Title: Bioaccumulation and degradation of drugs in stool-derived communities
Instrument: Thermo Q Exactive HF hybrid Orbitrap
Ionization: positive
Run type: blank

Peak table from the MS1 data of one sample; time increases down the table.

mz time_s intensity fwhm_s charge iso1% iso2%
206.0670 161 4.9e4 15 - - -
174.1278 161 4.3e4 4 - - -
211.1078 161 4.0e4 3 - - -
228.0689 161 3.6e4 7 - - -
142.9966 161 3.3e4 5 - - -
132.1104 161 4.8e4 12 - - -
134.1089 161 3.9e4 6 - - -
171.1381 161 3.3e4 5 - - -
216.9230 161 2.8e4 3 - - -
164.0296 162 7.1e4 2 - - -
200.9959 162 4.9e4 12 - - -
197.1674 162 4.8e4 7 - - -
227.1389 162 3.9e4 7 - - -
141.0910 162 3.1e4 2 - - -
138.9954 162 2.0e5 14 - - -
172.9564 162 1.5e5 12 - - -
203.1140 162 1.4e5 2 - - -
140.1072 162 5.8e4 4 - - -
224.0119 162 5.0e4 11 - - -
121.0691 162 3.8e4 3 - - -
61.0483 162 3.7e4 6 - - -
100.0761 163 8.7e5 5 - - -
90.9771 163 2.8e5 7 - - -
328.9156 163 1.1e5 6 - - -
492.8165 163 6.3e4 4 - - -
372.8819 163 5.5e4 5 - - -
357.8770 163 4.5e4 5 - - -
213.1236 163 4.5e4 4 - - -
294.8657 163 3.7e4 5 - - -
242.9829 163 3.3e4 7 - - -
141.9587 163 7.2e5 13 1 3 9
104.1585 163 2.0e5 2 - - -
226.9515 163 1.4e5 5 - - -
196.1613 163 1.2e5 15 - - -
134.1690 163 9.4e4 2 - - -
368.8849 163 6.0e4 5 - - -
314.8497 163 5.9e4 5 - - -
242.8732 163 5.2e4 5 - - -
157.1701 163 5.1e4 3 - - -
318.8867 163 4.4e4 2 - - -
155.1068 163 4.0e4 16 - - -
150.0267 163 3.7e4 6 - - -
132.5286 163 3.3e4 6 - - -
354.9324 163 3.1e4 4 - - -
209.9461 163 2.4e5 7 - - -
304.8943 163 2.1e5 6 - - -
287.8890 163 8.7e4 5 - - -
236.9070 163 8.7e4 6 - - -
238.9074 163 6.5e4 5 - - -
328.8922 163 6.0e4 7 - - -
169.9774 163 5.6e4 18 - - -
330.9162 163 5.3e4 5 - - -
73.0653 163 5.2e4 6 - - -
321.8851 163 3.7e4 4 - - -
161.0922 163 3.4e4 2 - - -
214.1182 163 3.3e4 3 - - -
251.8887 163 3.3e4 3 - - -
114.1280 163 3.0e4 2 - - -
156.0930 164 4.8e5 2 - - -
214.1010 164 2.4e5 9 - - -
158.9643 164 1.6e5 4 - - -
355.8764 164 9.4e4 6 - - -
199.9755 164 9.4e4 7 - - -
184.0722 164 6.2e4 3 - - -
213.1600 164 4.9e4 15 - - -
381.8690 164 4.6e4 4 - - -
173.1286 164 4.1e4 13 - - -
341.9239 164 3.9e4 6 - - -
282.9105 164 3.8e4 5 - - -
221.1537 164 3.7e4 9 - - -
119.0838 164 3.6e4 5 - - -
81.0452 164 3.5e4 3 - - -
88.1125 164 9.9e5 6 - - -
233.2293 164 1.2e5 2 - - -
512.8224 164 7.5e4 15 - - -
366.2138 164 5.9e4 7 - - -
306.8946 164 5.4e4 5 - - -
178.0357 164 4.8e4 13 - - -
158.0966 164 4.1e4 13 - - -
120.0034 164 4.0e4 2 - - -
105.0338 164 4.0e4 3 - - -
219.1574 164 3.9e4 6 - - -
167.1181 164 3.8e4 9 - - -
196.9418 164 3.7e4 7 - - -
345.8974 164 3.7e4 3 - - -
167.1009 164 3.4e4 5 - - -
212.1646 164 3.4e4 5 - - -
227.2198 164 3.3e4 2 - - -
294.9389 164 3.2e4 3 - - -
168.0382 164 3.1e4 3 - - -
284.9107 164 2.4e4 5 - - -
234.9566 165 1.5e5 6 - - -
180.9899 165 1.4e5 13 - - -
196.1788 165 1.1e5 21 - - -
175.1075 165 7.8e4 5 - - -
201.9911 165 7.1e4 7 - - -
245.1863 165 5.0e4 12 - - -
199.1694 165 4.2e4 7 - - -
108.0740 165 4.1e4 14 - - -
236.9569 165 3.8e4 6 - - -
163.1712 165 3.7e4 13 - - -
230.1135 165 3.4e4 3 - - -
169.1224 165 3.0e4 3 - - -
168.9196 165 8.7e4 5 - - -
193.9303 165 6.1e4 6 - - -
388.3423 165 5.3e4 21 - - -
139.9633 165 5.1e4 12 - - -
288.8788 165 4.4e4 4 - - -
495.8144 165 4.0e4 4 - - -
211.0618 165 3.9e4 4 - - -
176.0659 165 3.4e4 5 - - -
132.1119 165 3.4e4 6 - - -
201.9760 165 3.3e4 2 - - -
261.9175 166 1.2e5 6 - - -
236.9388 166 6.5e4 7 - - -
197.1674 166 5.6e4 4 - - -
283.8763 166 4.1e4 5 - - -
310.8605 166 3.6e4 4 - - -
185.1285 166 3.2e4 6 - - -
128.9509 166 3.0e4 3 - - -
207.1242 166 1.8e5 26 - - -
97.9691 166 1.2e5 13 - - -
154.9904 166 1.1e5 12 - - -
252.1443 166 8.9e4 2 - - -
196.1558 166 6.2e4 13 - - -
188.1283 166 5.0e4 18 - - -
220.8910 166 4.8e4 5 - - -
156.1496 166 4.6e4 3 - - -
356.2799 166 3.7e4 2 - - -
304.9262 166 3.4e4 5 - - -
197.1009 166 3.3e4 3 - - -
277.9653 166 3.1e4 2 - - -
494.8119 166 2.3e5 17 - - -
132.0963 166 1.1e5 23 - - -
218.0674 166 9.8e4 2 - - -
176.0994 166 6.9e4 2 - - -
166.0535 166 6.1e4 3 - - -
535.8380 166 5.2e4 12 - - -
226.0122 166 4.8e4 6 - - -
123.0807 166 4.6e4 8 - - -
511.8386 166 4.5e4 5 - - -
196.0856 167 3.0e5 2 - - -
225.1688 167 1.4e5 3 - - -
173.0973 167 1.0e5 2 - - -
348.0705 167 1.0e5 4 - - -
140.0704 167 4.0e4 6 - - -
188.1071 167 3.9e4 10 - - -
198.1768 167 1.5e5 8 - - -
196.0719 167 1.4e5 2 - - -
252.9576 167 9.0e4 4 - - -
198.1238 167 7.6e4 3 - - -
191.0816 167 4.5e4 8 - - -
244.1908 167 3.7e4 3 - - -
184.1333 167 2.9e4 8 - - -
174.0900 168 6.9e5 2 - - -
280.0921 168 3.9e5 2 - - -
230.9755 168 3.1e5 2 - - -
151.1016 168 3.1e5 2 - - -
204.0147 168 2.1e5 2 - - -
288.2031 168 1.9e5 4 - - -
89.0762 168 1.7e5 2 - - -
244.1293 168 1.6e5 2 - - -
88.0700 168 1.5e5 2 - - -
220.9467 168 9.6e4 2 - - -
104.1073 168 8.0e4 3 - - -
232.9760 168 5.7e4 2 - - -
139.0502 168 5.7e4 11 - - -
250.0201 168 5.6e4 2 - - -
163.0947 168 4.6e4 22 - - -
153.0326 168 1.0e6 2 - - -
271.0495 168 7.7e5 2 - - -
108.0627 168 5.5e5 2 - - -
293.0313 168 4.8e5 2 - - -
106.0502 168 3.8e5 5 - - -
208.9936 168 3.6e5 2 - - -
379.1112 168 2.4e5 2 - - -
260.9650 168 1.8e5 2 - - -
270.0420 168 1.7e5 2 - - -
283.0761 168 1.7e5 2 - - -
282.9468 168 1.5e5 2 - - -
310.0413 168 9.9e4 2 - - -
365.1056 168 9.4e4 3 - - -
294.1814 168 8.9e4 2 - - -
192.0244 168 8.8e4 5 - - -
210.9940 168 8.2e4 2 - - -
207.9860 168 7.9e4 2 - - -
246.1562 168 6.6e4 2 - - -
95.0859 168 5.4e4 17 - - -
271.9789 168 4.8e4 3 - - -
215.1392 168 4.2e4 16 - - -
131.0898 168 3.8e4 2 - - -
185.0968 168 3.8e4 4 - - -
199.1442 168 3.7e4 7 - - -
119.0840 168 3.6e4 5 - - -
88.1125 168 9.2e5 3 - - -
147.1128 168 8.1e5 2 1 10 -
130.0501 168 4.6e5 4 - - -
260.1970 168 2.6e5 2 - - -
155.0426 168 1.8e5 3 - - -
198.1690 168 9.9e4 2 - - -
